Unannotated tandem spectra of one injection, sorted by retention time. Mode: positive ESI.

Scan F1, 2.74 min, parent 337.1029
103.054/0.03;
112.991/0.03;
120.079/0.03;
124.973/0.04;
133.111/0.04;
137.991/0.04;
139.051/0.03;
147.047/0.03;
148.989/0.03;
169.087/0.03;
171.104/0.03;
179.101/0.04;
181.989/0.03;
209.029/0.04;
209.110/0.04;
213.111/0.03;
217.026/0.03;
223.137/0.04;
233.067/0.03;
244.128/0.04;
260.083/0.04;
261.193/0.03;
265.073/0.03;
271.161/0.03;
274.049/0.03;
276.087/0.03;
277.109/0.04;
278.079/0.03;
282.129/0.04;
286.006/0.03;
296.140/0.04;
297.058/0.04;
321.170/0.03;
335.142/0.03;
335.187/0.05;
337.102/1.00

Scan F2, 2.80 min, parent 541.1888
95.052/0.08;
111.044/0.09;
129.103/0.07;
141.102/0.08;
148.060/0.08;
153.049/0.08;
181.049/1.00;
181.100/0.07;
182.051/0.17;
189.097/0.10;
197.134/0.08;
199.059/0.13;
207.117/0.08;
211.093/0.08;
219.101/0.10;
223.092/0.07;
256.020/0.07;
281.130/0.11;
283.031/0.09;
283.081/0.12;
283.148/0.20;
284.154/0.12;
289.106/0.32;
297.164/0.11;
307.113/0.12;
325.087/0.14;
331.150/0.33;
332.160/0.11;
343.102/0.29;
375.017/0.09;
412.218/0.08;
447.251/0.09;
455.165/0.08;
457.127/0.08;
498.960/0.08;
522.320/0.10

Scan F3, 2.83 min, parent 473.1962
109.061/0.09;
119.048/0.08;
127.042/0.10;
135.046/0.11;
141.100/0.10;
151.032/0.11;
152.062/0.10;
155.105/0.08;
171.146/0.08;
189.054/0.10;
205.056/0.08;
221.081/0.08;
223.108/0.09;
239.121/0.10;
246.167/0.08;
247.088/0.10;
249.092/0.09;
252.164/0.11;
266.155/0.09;
267.133/0.10;
273.099/0.08;
279.085/0.08;
301.053/0.08;
301.095/0.08;
311.073/0.08;
319.107/0.13;
349.093/0.10;
351.143/0.10;
373.129/0.10;
381.137/0.08;
425.228/0.08;
435.154/0.10;
439.082/0.13;
471.159/0.12;
471.252/0.08;
473.197/1.00

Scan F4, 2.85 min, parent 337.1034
101.060/0.03;
119.083/0.03;
123.080/0.03;
135.077/0.03;
165.060/0.03;
167.107/0.03;
175.146/0.03;
176.031/0.03;
179.101/0.03;
183.042/0.03;
193.099/0.04;
207.114/0.04;
209.156/0.03;
217.117/0.03;
219.073/0.03;
221.058/0.03;
222.061/0.03;
222.120/0.03;
225.114/0.03;
230.066/0.03;
235.077/0.03;
236.029/0.03;
266.181/0.03;
267.097/0.04;
297.082/0.03;
299.193/0.03;
301.193/0.04;
306.128/0.03;
311.052/0.04;
312.998/0.03;
313.100/0.04;
321.133/0.03;
335.054/0.04;
335.143/0.11;
335.187/0.05;
337.104/1.00

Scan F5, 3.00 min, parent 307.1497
137.061/0.04;
137.100/0.04;
141.068/0.04;
141.091/0.07;
146.996/0.03;
152.062/0.04;
155.046/0.03;
164.111/0.04;
171.064/0.04;
177.093/0.04;
182.999/0.03;
191.090/0.04;
199.068/0.04;
209.087/0.04;
211.075/0.09;
216.111/0.06;
217.018/0.03;
219.055/0.03;
233.166/0.06;
237.094/0.04;
243.080/0.06;
244.112/0.04;
245.094/0.04;
247.097/0.07;
261.034/0.04;
263.018/0.03;
263.109/0.05;
265.089/0.07;
269.151/0.03;
273.148/0.04;
277.138/0.03;
291.105/0.07;
291.155/0.04;
292.108/0.05;
292.168/0.03;
307.150/1.00

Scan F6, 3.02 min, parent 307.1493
107.050/0.08;
107.085/0.06;
111.042/0.15;
113.959/0.06;
135.078/0.07;
145.014/0.09;
153.027/0.07;
160.986/0.09;
166.055/0.07;
171.122/0.07;
173.097/0.07;
176.063/0.06;
179.139/0.06;
189.114/0.07;
190.130/0.07;
196.103/0.07;
204.084/0.09;
208.088/0.09;
211.075/0.08;
213.085/0.08;
213.120/0.08;
217.085/0.09;
218.123/0.07;
234.154/0.07;
236.124/0.11;
243.088/0.08;
262.100/0.07;
265.177/0.07;
269.122/0.07;
271.108/0.07;
278.149/0.10;
284.696/0.09;
289.136/0.14;
291.154/0.13;
305.135/0.85;
307.151/1.00

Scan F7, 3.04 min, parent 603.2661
171.031/0.03;
189.039/0.02;
209.048/0.15;
227.058/0.38;
228.059/0.04;
245.069/0.41;
246.072/0.03;
263.079/0.18;
264.082/0.03;
281.092/0.03;
415.163/1.00;
416.166/0.20;
417.166/0.05;
433.172/0.04

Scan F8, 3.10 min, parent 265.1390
97.063/0.03;
101.060/0.02;
105.032/0.02;
109.028/0.02;
110.037/0.02;
111.078/0.02;
111.120/0.02;
116.988/0.02;
119.083/0.02;
121.051/0.02;
125.055/0.02;
129.070/0.02;
145.038/0.02;
145.100/0.02;
155.105/0.02;
167.110/0.03;
171.107/0.02;
173.058/0.03;
174.066/0.02;
181.092/0.02;
185.114/0.03;
191.106/0.02;
205.082/0.03;
209.115/0.14;
218.068/0.02;
229.142/0.03;
232.051/0.02;
238.157/0.02;
244.128/0.02;
245.136/0.02;
249.105/0.03;
249.149/0.09;
256.107/0.02;
257.136/0.02;
263.126/0.06;
265.140/1.00

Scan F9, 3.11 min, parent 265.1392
95.088/0.03;
107.089/0.03;
109.065/0.03;
109.105/0.03;
125.102/0.03;
131.080/0.03;
132.052/0.03;
137.096/0.04;
139.074/0.03;
141.072/0.03;
155.105/0.05;
157.095/0.03;
159.112/0.04;
167.102/0.03;
173.060/0.03;
185.046/0.03;
191.107/0.04;
193.044/0.03;
194.076/0.03;
203.105/0.04;
205.086/0.05;
206.114/0.03;
209.117/0.07;
213.111/0.03;
217.088/0.03;
220.033/0.03;
220.104/0.03;
229.144/0.10;
231.145/0.03;
234.088/0.03;
235.108/0.03;
245.014/0.03;
246.154/0.03;
247.094/0.03;
263.128/0.11;
265.140/1.00

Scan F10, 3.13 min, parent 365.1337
119.068/0.03;
124.050/0.02;
125.095/0.02;
128.061/0.02;
134.088/0.02;
135.080/0.03;
139.076/0.02;
161.093/0.02;
163.066/0.02;
167.114/0.03;
194.112/0.02;
196.061/0.02;
201.073/0.03;
207.140/0.02;
220.101/0.02;
221.161/0.02;
223.087/0.02;
229.132/0.02;
229.159/0.02;
243.101/0.04;
244.100/0.02;
249.142/0.05;
264.142/0.02;
267.068/0.02;
272.121/0.02;
301.091/0.03;
329.185/0.02;
332.182/0.03;
334.098/0.02;
336.052/0.03;
345.156/0.03;
348.176/0.02;
349.152/0.03;
361.659/0.02;
363.177/0.06;
365.136/1.00

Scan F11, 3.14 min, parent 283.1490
99.077/0.03;
107.049/0.02;
121.066/0.04;
125.004/0.03;
125.056/0.03;
127.040/0.02;
127.073/0.03;
144.959/0.02;
151.073/0.02;
154.072/0.02;
155.073/0.03;
155.107/0.03;
159.120/0.02;
164.989/0.02;
165.090/0.02;
167.109/0.02;
175.122/0.02;
182.067/0.04;
187.115/0.03;
207.101/0.04;
208.102/0.02;
208.139/0.03;
209.115/0.09;
212.093/0.02;
215.104/0.03;
224.101/0.02;
224.211/0.02;
225.088/0.03;
241.118/0.03;
247.137/0.04;
251.123/0.03;
253.084/0.15;
269.139/0.06;
281.137/0.04;
281.170/0.05;
283.150/1.00

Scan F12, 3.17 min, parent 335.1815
107.036/0.06;
115.059/0.07;
121.079/0.07;
122.074/0.06;
123.078/0.06;
125.061/0.08;
135.082/0.07;
149.058/0.20;
150.060/0.12;
173.081/0.08;
177.167/0.06;
180.076/0.07;
194.058/0.06;
196.105/0.06;
197.117/0.06;
200.051/0.06;
207.140/0.06;
209.112/0.07;
220.089/0.06;
227.126/0.06;
228.098/0.07;
229.117/0.06;
241.139/0.06;
251.047/0.06;
251.123/0.06;
258.096/0.07;
259.148/0.07;
263.077/0.07;
263.173/0.07;
271.089/0.06;
277.116/0.07;
281.051/0.06;
284.186/0.07;
287.059/0.06;
299.235/0.06;
335.182/1.00

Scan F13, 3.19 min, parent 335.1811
95.048/0.23;
105.032/0.24;
105.074/0.22;
111.082/0.27;
114.063/0.25;
120.079/0.22;
121.063/0.24;
149.061/0.59;
150.060/0.44;
151.060/0.47;
152.062/0.28;
155.071/0.22;
161.082/0.26;
165.065/0.24;
175.077/0.22;
193.044/0.24;
195.102/0.25;
203.068/0.24;
209.096/0.25;
209.127/0.24;
210.077/0.24;
213.160/0.25;
218.123/0.24;
220.095/0.25;
230.078/0.22;
245.095/0.22;
252.129/0.23;
254.185/0.26;
256.262/0.22;
273.099/0.22;
299.181/0.23;
301.205/0.23;
301.229/0.24;
305.141/0.23;
315.115/0.23;
335.181/1.00

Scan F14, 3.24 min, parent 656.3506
141.100/0.10;
151.042/0.10;
173.097/0.08;
175.148/0.07;
181.051/0.16;
186.122/0.08;
198.076/0.06;
229.117/0.07;
249.152/0.06;
298.147/0.09;
306.151/0.06;
309.165/0.09;
325.092/0.09;
337.113/0.07;
339.167/0.09;
341.123/0.07;
343.204/0.07;
347.149/0.07;
352.157/0.11;
366.146/0.07;
373.210/0.06;
393.189/0.06;
416.955/0.06;
426.763/0.06;
433.226/0.08;
437.134/0.07;
447.187/0.06;
480.217/0.06;
481.743/0.07;
487.178/0.08;
502.952/0.07;
517.764/0.07;
554.986/0.07;
597.322/0.07;
597.813/0.06;
656.351/1.00

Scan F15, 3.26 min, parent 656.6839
102.058/0.09;
117.072/0.09;
149.098/0.09;
167.069/0.09;
171.078/0.16;
181.049/1.00;
187.072/0.09;
199.057/0.09;
205.107/0.11;
207.128/0.11;
238.157/0.09;
278.089/0.09;
279.141/0.13;
280.145/0.09;
281.155/0.10;
304.082/0.09;
315.117/0.09;
325.161/0.09;
325.199/0.12;
327.120/0.09;
337.194/0.11;
343.100/0.68;
344.095/0.09;
365.134/0.23;
367.210/0.11;
423.175/0.13;
469.240/0.10;
589.360/0.09;
601.347/0.10;
610.302/0.09;
620.071/0.09;
623.318/0.10;
645.814/0.09;
651.368/0.09;
654.314/0.11;
656.689/0.16

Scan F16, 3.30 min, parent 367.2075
105.032/0.02;
119.086/0.03;
121.066/0.03;
123.039/0.03;
125.058/0.02;
125.096/0.04;
135.041/0.03;
159.077/0.03;
163.064/0.03;
163.112/0.03;
185.116/0.03;
195.101/0.04;
202.083/0.02;
203.092/0.03;
207.100/0.04;
221.111/0.02;
223.095/0.05;
225.078/0.02;
229.081/0.03;
233.123/0.02;
243.095/0.03;
247.091/0.03;
251.124/0.26;
252.130/0.04;
281.118/0.05;
291.155/0.04;
293.132/0.03;
305.184/0.02;
307.148/0.05;
309.093/0.03;
309.166/0.14;
349.204/0.04;
351.258/0.03;
365.135/1.00;
365.196/0.14;
367.208/0.67

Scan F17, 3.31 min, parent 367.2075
119.083/0.02;
125.095/0.03;
127.074/0.02;
137.091/0.02;
151.071/0.02;
182.222/0.02;
187.112/0.02;
192.064/0.02;
194.100/0.02;
195.096/0.04;
205.120/0.02;
206.094/0.03;
207.091/0.03;
212.096/0.02;
216.090/0.02;
220.116/0.02;
223.099/0.02;
227.108/0.02;
249.148/0.03;
251.123/0.18;
252.129/0.11;
255.131/0.02;
281.745/0.02;
286.110/0.03;
291.153/0.05;
299.045/0.02;
309.165/0.11;
315.165/0.02;
317.173/0.03;
322.089/0.02;
331.193/0.04;
333.162/0.05;
349.203/0.03;
365.134/1.00;
365.194/0.06;
367.209/0.41

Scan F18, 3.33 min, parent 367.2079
107.085/0.03;
121.066/0.05;
123.042/0.03;
127.076/0.03;
161.094/0.03;
165.116/0.03;
182.048/0.03;
185.111/0.04;
192.081/0.03;
193.124/0.03;
195.098/0.03;
211.095/0.03;
215.112/0.03;
219.067/0.03;
227.108/0.03;
235.093/0.03;
237.142/0.03;
238.151/0.03;
243.098/0.07;
243.146/0.03;
251.124/0.28;
252.129/0.03;
265.138/0.05;
280.172/0.03;
291.154/0.03;
301.108/0.04;
306.142/0.03;
307.068/0.03;
307.151/0.04;
308.159/0.06;
309.168/0.14;
341.135/0.03;
349.201/0.04;
365.136/1.00;
365.188/0.27;
367.207/0.42

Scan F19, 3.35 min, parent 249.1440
105.033/0.07;
119.088/0.04;
131.053/0.03;
135.115/0.03;
135.941/0.03;
143.105/0.03;
145.105/0.03;
146.070/0.05;
153.092/0.04;
159.100/0.03;
160.050/0.03;
172.055/0.04;
172.086/0.03;
174.092/0.03;
175.072/0.03;
175.127/0.03;
179.112/0.03;
187.142/0.04;
188.022/0.03;
189.068/0.03;
189.127/0.03;
191.107/0.03;
192.095/0.03;
193.068/0.03;
195.068/0.03;
195.102/0.03;
199.076/0.04;
200.084/0.03;
203.139/0.03;
207.080/0.03;
210.048/0.03;
227.072/0.03;
229.072/0.05;
231.095/0.03;
247.091/0.05;
249.146/1.00

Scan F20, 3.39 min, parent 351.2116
95.048/0.03;
109.063/0.05;
117.074/0.04;
129.067/0.04;
155.042/0.03;
161.132/0.04;
163.079/0.04;
165.091/0.04;
167.074/0.04;
180.076/0.05;
181.120/0.04;
189.092/0.04;
189.128/0.04;
199.088/0.03;
209.113/0.07;
221.123/0.04;
235.094/0.10;
235.129/0.04;
247.031/0.04;
253.066/0.04;
260.208/0.05;
267.168/0.04;
271.151/0.04;
273.142/0.04;
293.136/0.09;
293.168/0.04;
295.197/0.04;
307.142/0.08;
309.120/0.04;
314.213/0.04;
333.132/0.04;
333.182/0.04;
347.012/0.05;
349.167/0.09;
349.198/0.16;
351.212/1.00

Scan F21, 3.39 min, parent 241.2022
95.087/0.06;
105.035/0.09;
117.087/0.06;
122.103/0.06;
123.111/0.10;
124.117/0.05;
126.102/0.05;
134.026/0.06;
142.011/0.05;
147.090/0.06;
160.986/0.05;
163.074/0.13;
163.113/0.06;
167.092/0.06;
175.082/0.05;
181.124/0.10;
183.097/0.06;
183.146/0.10;
188.090/0.06;
191.151/0.06;
193.082/0.07;
199.099/0.05;
200.084/0.06;
201.084/0.07;
205.127/0.06;
207.135/0.08;
211.098/0.07;
219.014/0.05;
220.096/0.08;
223.132/0.08;
225.146/0.07;
227.163/0.06;
239.090/0.23;
239.124/0.18;
239.235/0.06;
241.203/1.00

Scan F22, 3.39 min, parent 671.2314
97.036/0.10;
105.032/0.10;
120.072/0.11;
129.073/0.11;
131.062/0.11;
132.089/0.11;
133.085/0.11;
135.084/0.11;
137.095/0.14;
140.047/0.15;
149.062/0.11;
149.093/0.19;
163.071/0.15;
181.048/1.00;
182.051/0.29;
193.124/0.10;
199.059/0.13;
220.089/0.11;
244.087/0.11;
269.079/0.11;
309.067/0.13;
343.098/0.55;
343.152/0.14;
344.096/0.21;
361.156/0.15;
362.219/0.13;
367.223/0.11;
367.349/0.11;
456.528/0.11;
495.290/0.12;
511.194/0.12;
530.119/0.11;
533.071/0.11;
538.197/0.11;
548.792/0.11;
669.334/0.11

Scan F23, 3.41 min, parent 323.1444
84.963/0.03;
123.083/0.04;
135.114/0.03;
143.079/0.04;
149.105/0.03;
155.103/0.03;
156.109/0.03;
163.071/0.03;
165.092/0.04;
177.088/0.03;
183.093/0.04;
198.020/0.03;
199.093/0.04;
211.113/0.04;
222.090/0.04;
223.098/0.04;
224.095/0.03;
225.147/0.03;
228.915/0.03;
235.129/0.04;
247.139/0.04;
249.147/0.06;
251.051/0.03;
256.052/0.04;
265.098/0.04;
277.076/0.05;
285.082/0.04;
285.285/0.07;
289.183/0.08;
294.767/0.04;
306.201/0.03;
307.148/0.03;
307.185/0.06;
308.194/0.03;
321.162/0.10;
323.146/1.00

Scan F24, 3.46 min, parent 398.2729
103.074/0.26;
105.070/0.05;
121.105/0.07;
127.071/0.05;
129.090/0.09;
130.097/0.06;
133.088/0.05;
147.100/0.34;
151.107/0.05;
163.981/0.05;
167.084/0.05;
167.105/0.09;
170.078/0.06;
173.116/0.25;
175.103/0.06;
183.090/0.06;
185.119/0.05;
187.108/0.05;
191.126/0.06;
217.143/0.09;
221.138/0.06;
225.106/0.05;
226.117/0.07;
227.093/0.06;
254.144/0.05;
264.135/0.06;
279.183/0.09;
292.151/0.06;
311.164/0.05;
325.078/0.05;
343.200/0.05;
355.226/0.06;
381.244/0.19;
382.251/0.11;
395.217/0.06;
398.275/1.00

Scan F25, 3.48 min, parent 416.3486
98.100/0.11;
99.047/0.06;
106.071/0.06;
107.086/0.06;
118.042/0.07;
126.125/0.06;
131.050/0.06;
151.010/0.06;
151.108/0.06;
155.103/0.06;
187.148/0.07;
195.002/0.06;
195.140/0.08;
207.091/0.06;
209.118/0.14;
214.084/0.06;
226.007/0.06;
233.081/0.13;
240.066/0.06;
241.105/0.06;
245.108/0.07;
246.101/0.06;
267.159/0.06;
297.219/0.06;
319.105/0.06;
325.214/0.07;
347.104/0.06;
357.098/0.06;
363.203/0.06;
365.130/0.06;
381.184/0.08;
383.105/0.06;
383.211/0.07;
384.197/0.06;
387.075/0.06;
416.353/1.00

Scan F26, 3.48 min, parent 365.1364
107.083/0.02;
120.079/0.02;
135.096/0.03;
137.074/0.02;
147.044/0.02;
163.075/0.03;
183.096/0.02;
189.089/0.02;
195.100/0.03;
198.098/0.02;
205.119/0.02;
208.073/0.03;
208.105/0.02;
217.111/0.02;
219.120/0.02;
221.090/0.03;
241.127/0.02;
249.180/0.02;
250.094/0.02;
263.069/0.03;
263.096/0.02;
263.128/0.03;
265.144/0.02;
271.125/0.03;
278.139/0.02;
287.168/0.02;
308.142/0.02;
309.193/0.02;
311.193/0.02;
329.214/0.02;
337.117/0.02;
347.186/0.04;
363.097/0.02;
363.167/0.10;
363.211/0.03;
365.135/1.00

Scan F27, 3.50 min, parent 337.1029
96.993/0.03;
107.082/0.03;
125.060/0.03;
133.102/0.03;
166.155/0.03;
182.072/0.03;
189.092/0.03;
189.160/0.03;
193.083/0.03;
193.124/0.03;
193.915/0.03;
197.078/0.03;
199.059/0.03;
203.130/0.04;
212.102/0.03;
217.126/0.03;
221.107/0.03;
221.155/0.03;
227.018/0.04;
227.138/0.03;
231.053/0.04;
234.100/0.03;
241.995/0.03;
243.138/0.03;
247.091/0.03;
251.098/0.03;
255.220/0.03;
261.094/0.04;
262.097/0.03;
265.091/0.03;
286.080/0.03;
323.124/0.03;
330.141/0.03;
331.794/0.03;
335.181/0.17;
337.104/1.00

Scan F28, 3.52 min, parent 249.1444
105.033/0.05;
109.028/0.05;
109.100/0.05;
115.050/0.05;
133.098/0.09;
135.006/0.06;
137.097/0.06;
137.879/0.05;
138.110/0.05;
159.076/0.06;
162.055/0.07;
167.079/0.04;
175.093/0.06;
179.019/0.05;
183.074/0.06;
189.131/0.06;
191.097/0.07;
191.143/0.05;
192.070/0.07;
193.116/0.05;
193.154/0.05;
196.114/0.06;
209.047/0.05;
216.082/0.06;
221.123/0.06;
229.108/0.06;
231.098/0.09;
247.066/0.05;
247.086/0.09;
247.125/0.05;
249.145/1.00

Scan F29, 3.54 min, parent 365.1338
113.059/0.02;
123.115/0.02;
127.951/0.02;
145.100/0.02;
147.097/0.02;
162.070/0.02;
163.066/0.02;
167.067/0.02;
169.126/0.02;
175.075/0.02;
185.125/0.02;
187.111/0.02;
189.070/0.02;
194.167/0.02;
196.094/0.02;
213.123/0.02;
226.087/0.02;
229.069/0.02;
232.069/0.02;
235.096/0.02;
243.096/0.04;
245.064/0.02;
252.094/0.02;
265.054/0.02;
287.123/0.03;
291.042/0.03;
291.187/0.02;
294.047/0.02;
307.156/0.03;
310.177/0.02;
349.198/0.03;
350.015/0.02;
351.184/0.02;
362.193/0.02;
363.181/0.04;
365.136/1.00

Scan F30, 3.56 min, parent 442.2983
103.074/0.26;
107.054/0.16;
133.087/0.15;
147.100/0.20;
165.053/0.15;
177.111/0.14;
181.124/0.14;
191.107/0.16;
200.079/0.13;
217.146/0.22;
222.123/0.14;
223.156/0.16;
231.110/0.15;
233.077/0.21;
235.175/0.15;
247.128/0.15;
267.198/0.15;
272.137/0.14;
279.195/0.13;
295.190/0.13;
313.121/0.13;
317.109/0.14;
325.171/0.15;
349.181/0.16;
357.212/0.14;
367.181/0.16;
373.238/0.21;
381.261/0.15;
386.246/0.14;
391.206/0.13;
391.249/0.15;
411.229/0.16;
422.262/0.16;
425.150/0.27;
425.276/0.15;
442.299/1.00

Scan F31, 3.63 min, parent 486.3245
103.073/0.09;
109.065/0.03;
113.059/0.03;
129.091/0.05;
133.029/0.04;
147.101/0.10;
163.026/0.03;
165.088/0.06;
169.087/0.04;
173.119/0.09;
174.113/0.04;
175.022/0.03;
177.113/0.03;
187.145/0.03;
191.126/0.04;
197.116/0.03;
221.131/0.03;
233.100/0.03;
251.123/0.03;
261.139/0.03;
261.171/0.03;
305.042/0.03;
324.656/0.03;
325.147/0.03;
327.658/0.03;
401.241/0.03;
403.207/0.03;
415.290/0.03;
417.276/0.03;
454.170/0.03;
469.306/0.11;
471.245/0.04;
483.197/0.04;
483.262/0.05;
484.227/0.04;
486.327/1.00

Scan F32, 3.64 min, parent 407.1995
99.048/0.06;
109.061/0.06;
111.084/0.07;
125.093/0.06;
127.033/0.05;
141.096/0.05;
147.078/0.06;
148.049/0.06;
149.025/0.06;
163.132/0.06;
165.081/0.06;
222.124/0.06;
225.079/0.06;
227.124/0.13;
233.116/0.06;
235.124/0.06;
245.140/0.05;
251.119/0.15;
258.150/0.06;
271.115/0.06;
277.146/0.06;
279.102/0.05;
280.129/0.06;
290.130/0.06;
291.195/0.08;
293.134/0.08;
293.216/0.05;
309.169/0.07;
317.095/0.06;
373.180/0.14;
375.190/0.05;
389.045/0.05;
391.248/0.06;
405.188/0.18;
405.237/0.22;
407.202/1.00

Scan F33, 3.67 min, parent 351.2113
107.069/0.02;
107.988/0.02;
113.061/0.02;
116.048/0.02;
117.072/0.02;
123.016/0.02;
125.059/0.02;
125.096/0.02;
133.100/0.02;
137.014/0.02;
141.086/0.03;
154.098/0.02;
177.123/0.02;
183.098/0.02;
193.049/0.02;
199.145/0.02;
207.136/0.03;
237.044/0.02;
251.085/0.02;
253.102/0.02;
254.128/0.02;
259.080/0.02;
260.028/0.02;
267.152/0.02;
277.142/0.02;
277.215/0.02;
289.209/0.02;
295.217/0.02;
302.123/0.02;
313.135/0.02;
315.151/0.03;
317.199/0.03;
322.174/0.02;
349.162/0.03;
349.198/0.16;
351.213/1.00

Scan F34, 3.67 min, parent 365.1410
101.064/0.27;
105.074/0.36;
106.036/0.26;
111.076/0.27;
143.067/0.26;
163.068/0.30;
165.124/0.29;
180.135/0.26;
191.098/0.26;
195.100/0.67;
197.123/0.29;
199.169/0.27;
211.113/0.30;
217.145/0.57;
218.150/0.53;
221.105/0.27;
221.126/0.29;
223.090/0.44;
223.129/0.27;
226.066/0.35;
231.098/0.43;
237.078/0.29;
253.020/0.29;
254.119/0.30;
267.155/0.67;
272.098/0.28;
277.102/0.27;
289.101/0.33;
299.162/0.29;
311.193/0.29;
319.119/0.27;
329.163/0.27;
345.222/1.00;
358.114/0.27;
363.171/0.62;
363.220/0.52

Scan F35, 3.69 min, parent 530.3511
105.034/0.05;
129.091/0.20;
133.086/0.08;
147.103/0.06;
157.080/0.05;
161.116/0.06;
173.117/0.08;
177.115/0.07;
191.082/0.06;
191.125/0.08;
243.966/0.05;
256.740/0.05;
263.122/0.06;
292.178/0.06;
305.141/0.05;
321.165/0.06;
323.206/0.05;
333.215/0.06;
335.185/0.05;
337.192/0.11;
359.179/0.06;
395.143/0.06;
413.151/0.06;
423.209/0.05;
438.174/0.05;
443.313/0.06;
471.301/0.05;
489.336/0.09;
490.316/0.08;
496.144/0.05;
511.346/0.05;
513.320/0.08;
527.244/0.06;
527.306/0.08;
528.315/0.08;
530.350/1.00

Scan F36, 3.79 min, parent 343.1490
95.083/0.04;
97.064/0.04;
105.033/0.53;
106.032/0.04;
109.103/0.04;
111.044/0.04;
123.078/0.04;
127.078/0.04;
128.061/0.04;
131.089/0.07;
133.097/0.04;
155.109/0.07;
163.074/1.00;
164.079/0.14;
177.069/0.05;
183.102/0.08;
200.200/0.04;
202.137/0.04;
209.154/0.10;
211.168/0.16;
227.159/0.06;
233.158/0.04;
235.138/0.04;
244.091/0.04;
251.123/0.04;
257.084/0.04;
267.159/0.04;
275.202/0.06;
289.190/0.05;
291.197/0.05;
293.212/0.13;
309.160/0.07;
309.202/0.09;
311.220/0.27;
327.177/0.13;
328.179/0.07

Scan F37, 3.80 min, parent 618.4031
106.071/0.07;
117.073/0.07;
120.096/0.07;
123.087/0.07;
135.082/0.07;
147.096/0.10;
149.103/0.07;
156.090/0.07;
167.110/0.07;
169.100/0.07;
175.130/0.07;
177.016/0.07;
183.109/0.07;
185.125/0.09;
195.032/0.07;
199.141/0.07;
205.042/0.07;
303.184/0.09;
304.069/0.09;
309.172/0.07;
335.185/0.11;
335.375/0.07;
350.212/0.07;
378.011/0.07;
389.153/0.07;
389.732/0.07;
397.887/0.07;
401.225/0.08;
407.766/0.08;
419.904/0.07;
437.226/0.07;
562.279/0.07;
590.414/0.09;
601.378/0.09;
616.297/0.09;
618.405/1.00

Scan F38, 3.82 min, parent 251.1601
97.055/0.05;
97.069/0.07;
121.098/0.06;
125.055/0.06;
133.107/0.05;
135.140/0.07;
137.095/0.06;
151.071/0.06;
159.989/0.06;
189.076/0.06;
189.157/0.05;
191.105/0.05;
192.111/0.06;
198.087/0.06;
203.058/0.05;
206.071/0.06;
207.171/0.06;
212.233/0.05;
215.031/0.05;
215.127/0.05;
216.090/0.05;
219.091/0.05;
233.115/0.09;
233.155/0.06;
247.097/0.06;
249.144/0.18;
251.160/1.00

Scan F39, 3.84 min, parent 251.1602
107.085/0.05;
127.049/0.06;
139.077/0.05;
149.095/0.04;
155.110/0.06;
163.099/0.05;
173.084/0.05;
177.098/0.05;
179.072/0.06;
191.109/0.11;
198.048/0.05;
207.134/0.06;
209.067/0.05;
209.159/0.05;
210.146/0.05;
216.014/0.06;
219.105/0.05;
227.087/0.05;
233.159/0.05;
235.142/0.06;
236.164/0.06;
249.109/0.05;
249.143/0.12;
251.161/1.00

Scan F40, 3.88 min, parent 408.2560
97.102/0.09;
111.077/0.06;
121.064/0.07;
123.046/0.06;
124.050/0.05;
129.087/0.08;
139.077/0.05;
141.833/0.07;
143.105/0.09;
149.094/0.08;
157.086/0.09;
163.069/0.05;
185.149/0.05;
194.777/0.05;
200.132/0.05;
203.125/0.19;
213.113/0.09;
217.139/0.06;
227.123/0.13;
231.120/0.22;
233.185/0.05;
237.112/0.06;
245.135/0.27;
251.153/0.05;
267.146/0.05;
269.050/0.05;
269.149/0.05;
281.101/0.05;
313.090/0.05;
323.257/0.07;
329.160/0.05;
355.207/0.17;
373.220/1.00;
374.226/0.23;
375.229/0.07;
391.224/0.08

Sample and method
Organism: Homo sapiens
Acquired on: maXis
Material: skin swab
Project: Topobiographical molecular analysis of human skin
